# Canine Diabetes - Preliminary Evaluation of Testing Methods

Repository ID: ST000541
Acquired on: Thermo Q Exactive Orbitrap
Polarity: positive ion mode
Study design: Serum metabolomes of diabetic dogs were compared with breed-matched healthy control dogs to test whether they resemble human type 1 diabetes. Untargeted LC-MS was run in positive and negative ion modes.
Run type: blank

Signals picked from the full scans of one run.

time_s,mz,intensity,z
503,235.0933,1.3e5,-
503,82.0221,5.4e5,-
503,150.1274,2.2e5,-
503,168.1091,1.5e5,-
503,170.0960,7.2e4,-
503,156.0805,6.8e4,-
504,83.5168,1.8e5,-
504,194.1148,5.3e5,-
504,82.0220,5.2e5,-
504,79.0178,3.1e5,-
504,95.0437,2.2e5,-
505,91.5044,8.6e4,-
505,83.5168,2.2e5,-
505,273.1664,4.4e5,1
505,88.0756,3.0e5,-
505,172.1328,2.6e5,-
505,251.1845,3.5e5,1
506,82.0220,5.6e5,-
507,88.5089,9.1e4,-
507,224.1848,8.2e4,-
507,131.1065,7.0e4,-
507,142.0699,7.4e4,-
507,145.1219,5.6e5,1
507,154.9898,5.4e5,-
507,102.0067,2.6e5,-
507,133.0646,2.3e5,-
507,153.5777,2.1e5,2
507,130.5088,1.9e5,-
507,128.1067,1.1e5,-
507,107.0305,7.6e4,-
508,77.9985,1.4e5,-
508,90.5067,2.0e5,-
508,357.2349,7.6e4,-
508,73.5316,1.3e5,-
508,79.0178,3.1e5,-
509,90.5067,1.8e5,-
509,97.5337,7.8e4,-
510,229.1404,3.6e5,1
510,83.5168,2.1e5,-
510,437.2734,8.0e4,-
510,207.1585,3.1e5,1
510,221.6085,8.5e4,-
510,238.1136,7.6e4,-
510,91.5044,8.1e4,-
511,90.5497,7.6e4,-
511,82.0220,5.2e5,-
512,79.0178,2.9e5,-
512,82.0190,1.0e5,-
512,83.5168,2.3e5,-
512,90.5067,1.9e5,-
512,363.2365,1.5e5,-
513,88.5089,1.1e5,-
513,91.5043,8.6e4,-
513,79.0177,2.8e5,-
513,73.5316,1.3e5,-
513,148.5533,9.7e4,-
514,82.0191,9.1e4,-
514,168.5648,1.5e5,2
514,175.0960,1.6e5,-
514,254.0692,8.2e4,-
514,91.5044,7.8e4,-
514,90.5067,2.0e5,-
514,83.5168,2.3e5,-
515,82.0221,5.4e5,-
515,95.0437,2.4e5,-
515,79.0177,2.8e5,-
516,77.9985,1.3e5,-
516,88.0756,3.1e5,-
516,102.0068,2.6e5,-
516,73.5315,1.4e5,-
517,79.0178,2.8e5,-
517,90.5066,2.0e5,-
518,363.2365,2.8e5,1
518,221.6085,1.8e5,2
518,82.0191,1.2e5,-
519,83.5168,2.1e5,-
519,79.0177,2.9e5,-
519,90.5067,2.0e5,-
519,91.5044,8.3e4,-
519,149.0447,8.7e4,-
520,83.5168,2.2e5,-
520,90.5066,2.1e5,-
520,212.1176,5.2e5,1
520,102.1414,6.7e4,-
521,212.1403,4.2e5,-
521,170.0961,7.2e4,-
521,84.0637,3.3e5,-
521,230.0909,1.5e5,-
521,164.5582,3.0e5,2
521,90.0085,9.3e4,-
521,153.0496,8.2e4,-
522,90.5067,2.1e5,-
522,79.0178,2.7e5,-
522,82.0221,5.5e5,-
522,385.2187,9.4e4,1
522,91.5044,9.3e4,-
523,221.6086,3.9e5,2
523,88.0756,2.9e5,-
523,73.5316,1.4e5,-
523,201.0957,1.4e5,2
523,95.0438,2.5e5,-
523,83.5168,2.4e5,-
524,90.5487,8.5e4,-
525,79.0178,2.7e5,-
525,238.1137,9.6e4,-
525,90.5497,7.2e4,-
526,90.0085,7.6e4,-
526,84.0637,3.5e5,-
526,90.5067,2.1e5,-
526,167.5570,1.5e5,-
526,101.0960,7.6e4,-
526,208.1902,3.1e5,1
526,121.5566,2.1e5,-
526,130.0860,2.0e5,-
526,142.5716,1.6e5,-
526,247.0844,1.3e5,-
526,150.0558,1.1e5,-
526,130.1223,8.1e4,-
526,89.0597,3.3e5,-
526,130.5619,2.2e5,-
526,145.1221,7.1e4,-
527,142.1224,2.3e5,-
527,83.5168,2.3e5,-
527,74.0964,2.1e5,-
527,217.1331,1.1e5,1
527,207.0987,7.0e4,-
527,147.0436,8.2e4,-
528,102.0065,2.9e5,-
528,90.0086,1.0e5,-
528,160.5674,7.4e4,-
528,83.5168,2.0e5,-
528,73.5316,1.4e5,-
528,99.0138,2.7e5,-
529,77.9985,1.5e5,-
529,90.5501,6.7e4,-
529,83.5168,2.2e5,-
530,175.1325,7.5e4,-
531,363.2363,7.4e4,-
531,79.0178,2.6e5,-
531,197.1149,1.2e5,-
531,102.0072,2.8e5,-
531,140.0542,1.6e5,-
531,202.1434,7.0e4,-
532,88.0756,3.1e5,-
532,95.0438,2.6e5,-
532,179.0632,2.7e5,1
532,83.5168,2.1e5,-
533,79.0178,2.4e5,-
533,245.1377,2.4e5,1
533,171.5645,1.4e5,-
533,73.5316,1.3e5,-
533,83.5168,2.1e5,-
534,95.0438,2.2e5,-
534,79.0178,2.9e5,-
534,83.5168,2.1e5,-
535,90.5067,2.2e5,-
535,234.1329,1.6e5,-
535,88.5090,1.0e5,-
535,82.0221,5.8e5,-
535,217.1065,5.6e5,1
535,111.1165,7.2e4,-
535,201.0957,1.2e5,-
535,169.0568,1.2e5,-
535,345.2264,1.0e5,-
535,221.6086,1.0e5,-
535,150.1275,1.0e5,-
536,88.0756,3.1e5,-
536,363.2365,2.0e5,1
536,77.9985,1.4e5,-
536,257.1353,1.3e5,-
536,271.1145,8.0e4,-
536,213.1843,1.6e5,-
536,91.5044,8.8e4,-
536,253.1768,2.7e5,1
536,186.0183,1.8e5,-
536,177.1634,1.2e5,-
537,90.5067,2.2e5,-
537,195.1739,1.2e5,-
537,331.2081,2.9e5,1
537,88.0756,2.8e5,-
537,79.0178,2.6e5,-
537,83.5168,2.2e5,-
537,365.1196,2.0e5,1
537,309.2262,2.5e5,-
537,326.2525,1.1e5,-
537,102.0066,2.6e5,-
537,95.0438,2.5e5,-
538,88.0756,2.9e5,-
538,153.0543,2.9e5,-
538,207.0986,9.7e4,-
539,73.5316,1.3e5,-
539,129.1272,1.8e5,-
539,84.0637,3.1e5,-
540,363.2366,2.5e5,1
540,99.0138,2.4e5,-
540,73.5316,1.3e5,-
540,201.0955,1.1e5,-
540,91.5044,9.8e4,-
540,88.5089,9.3e4,-
541,221.6086,4.2e5,2
541,385.2186,8.9e4,-
541,88.0756,3.3e5,-
541,77.9985,1.5e5,-
541,327.2155,9.4e4,-
541,291.1944,7.3e4,-
541,91.5044,9.7e4,-
541,207.1586,4.8e5,1
541,73.5316,1.5e5,-
541,224.1849,2.5e5,1
542,229.1405,3.7e5,1
542,90.5067,2.2e5,-
542,83.5168,2.1e5,-
542,140.0103,9.4e4,-
542,90.0085,8.1e4,-
542,252.2160,7.8e4,-
542,102.1409,1.0e5,-
542,101.9252,9.1e4,-
543,151.0961,7.2e4,-
543,345.2262,3.9e5,1
543,380.2633,2.0e5,1
543,90.0084,7.3e4,-
544,177.1269,9.7e4,-
544,88.5089,1.0e5,-
545,90.5067,2.3e5,-
545,73.5316,1.4e5,-
545,91.5044,9.3e4,-
545,90.5482,8.1e4,-
545,83.5168,2.2e5,-
545,90.0085,8.1e4,-
546,217.9979,6.7e4,-
546,363.2365,1.9e5,1
546,88.0756,3.0e5,-
546,73.5316,1.4e5,-
547,83.5168,2.0e5,-
547,73.5316,1.5e5,-
547,77.9985,1.3e5,-
547,102.0064,3.2e5,-
547,90.5068,2.6e5,-
547,111.5367,4.8e5,-
547,83.5168,2.5e5,-
547,82.5184,1.0e5,-
548,95.0438,2.8e5,-
548,90.0085,8.7e4,-
548,90.5032,8.4e4,-
548,209.0425,7.9e4,-
548,79.0177,2.4e5,-
548,102.1412,8.6e4,-
548,168.0157,3.4e5,1
549,101.9251,8.4e4,-
549,73.5316,1.7e5,-
549,441.2448,7.5e4,-
549,90.5486,8.2e4,-
550,183.1376,1.4e5,1
550,77.9985,1.3e5,-
550,82.5371,3.5e5,-
550,102.0065,3.2e5,-
550,171.0052,1.5e5,-
550,82.0191,1.4e5,-
550,223.1300,1.2e5,-
550,91.5044,1.0e5,-
550,90.5067,2.5e5,-
550,177.1269,2.5e5,1
551,159.1167,7.1e4,-
551,102.1416,6.9e4,-
551,83.5168,2.2e5,-
551,79.0177,2.5e5,-
551,199.1306,1.6e5,-
551,177.1480,1.3e5,-
551,73.5316,1.4e5,-
552,90.0085,1.0e5,-
553,209.1162,9.0e4,-
553,176.0745,7.5e4,-
553,268.0849,1.3e5,-
553,91.5044,1.2e5,-
553,219.1374,1.0e5,-
553,143.5514,9.6e4,-
553,251.1846,9.3e4,-
553,102.1415,8.2e4,-
553,82.0220,5.9e5,-
553,189.1117,4.1e5,1
553,90.5067,2.6e5,-
553,101.9254,7.2e4,-
554,175.5726,4.5e5,-
554,134.5459,1.0e5,-
554,284.0572,7.3e4,-
554,269.1352,9.8e4,-
554,88.5089,9.2e4,-
554,73.5316,1.4e5,-
555,88.0756,3.0e5,-
555,90.5066,2.6e5,-
556,164.1428,6.9e4,-
556,82.0220,5.8e5,-
556,79.0177,2.5e5,-
557,441.2448,9.0e4,-
557,126.0049,8.7e4,-
557,82.5371,3.3e5,-
558,83.5168,2.2e5,-
558,256.1685,9.9e4,-
558,296.9697,8.8e4,-
559,88.5089,9.3e4,-
559,95.0437,2.3e5,-
559,205.0596,9.7e4,-
559,174.9986,6.9e4,-
559,88.0756,2.9e5,-
559,79.0177,2.5e5,-
560,90.5067,2.8e5,-
560,155.5044,1.1e5,-
560,88.0756,2.9e5,-
561,236.1848,2.4e5,1
561,73.0647,2.0e5,-
561,149.5332,1.4e5,-
561,156.0672,3.1e5,2
561,159.0648,1.4e5,-
561,89.0080,9.6e4,-
561,88.5089,9.4e4,-
561,161.0592,7.1e4,-
561,131.1064,4.9e5,-
561,170.0464,2.6e5,2
561,99.0138,2.3e5,-
561,73.5316,1.4e5,-
562,79.0178,2.2e5,-
562,102.0047,1.7e5,-
562,245.1378,7.9e4,-
562,82.0221,5.7e5,-
562,102.0611,3.2e5,-
562,83.5168,2.2e5,-
562,90.5067,3.0e5,-
562,201.1117,9.9e4,-
562,101.9249,8.1e4,-
563,88.0756,3.1e5,-
563,102.1413,8.9e4,-
563,95.0437,2.8e5,-
563,90.0084,9.4e4,-
563,146.4992,1.0e5,-
564,251.1610,2.6e5,1
564,211.1687,1.2e5,-
564,84.0637,3.5e5,-
565,233.1162,8.4e4,-
565,213.9822,7.5e4,-
565,91.5044,1.1e5,-
566,91.5044,1.1e5,-
567,88.0756,3.0e5,-
567,90.5067,2.9e5,-
567,216.1589,1.3e5,-
567,73.5316,1.5e5,-
567,367.2679,1.2e5,-
567,389.2497,1.4e5,1
567,90.0085,1.0e5,-
568,198.1484,9.5e4,-
568,345.2261,4.4e5,1
568,212.6034,2.3e5,-
568,83.5168,2.2e5,-
568,384.2944,1.7e5,1
568,214.1222,1.2e5,-
568,155.0594,1.0e5,-
569,79.0178,2.3e5,-
569,88.0756,2.9e5,-
569,73.5316,1.4e5,-
569,441.2449,1.0e5,-
569,239.1248,8.8e4,-
570,175.0568,6.7e4,-
570,90.5067,2.7e5,-
570,185.0229,4.4e5,-
570,327.2155,2.9e5,1
570,367.2081,2.5e5,1
571,91.5044,1.3e5,-
571,291.1946,9.9e4,-
571,73.5315,1.3e5,-
571,130.1588,1.0e5,-
572,95.0438,2.5e5,-
572,90.5067,3.1e5,-
572,88.5089,9.5e4,-
572,101.9254,7.2e4,-
572,91.5044,1.3e5,-
572,84.0637,3.1e5,-
572,79.0177,2.3e5,-
572,218.2108,3.3e5,1
572,441.2448,8.6e4,-
573,102.0059,2.8e5,-
574,82.5371,3.2e5,-
574,79.0178,2.2e5,-
574,82.0192,1.3e5,-
574,88.5089,1.0e5,-
575,90.5067,3.2e5,-
575,99.0138,2.5e5,-
575,73.5316,1.3e5,-
575,91.5044,1.4e5,-
575,102.0607,3.0e5,-
576,73.5315,1.4e5,-
576,91.5044,1.3e5,-
576,198.1273,7.4e4,-
577,223.1686,8.0e4,-
577,176.1065,9.5e4,-
578,109.0416,2.6e5,-
578,214.1221,1.1e5,-
578,90.5067,3.3e5,-
578,345.2263,2.1e5,1
578,367.2080,1.5e5,1
578,91.5044,1.3e5,-
578,82.0219,5.3e5,-
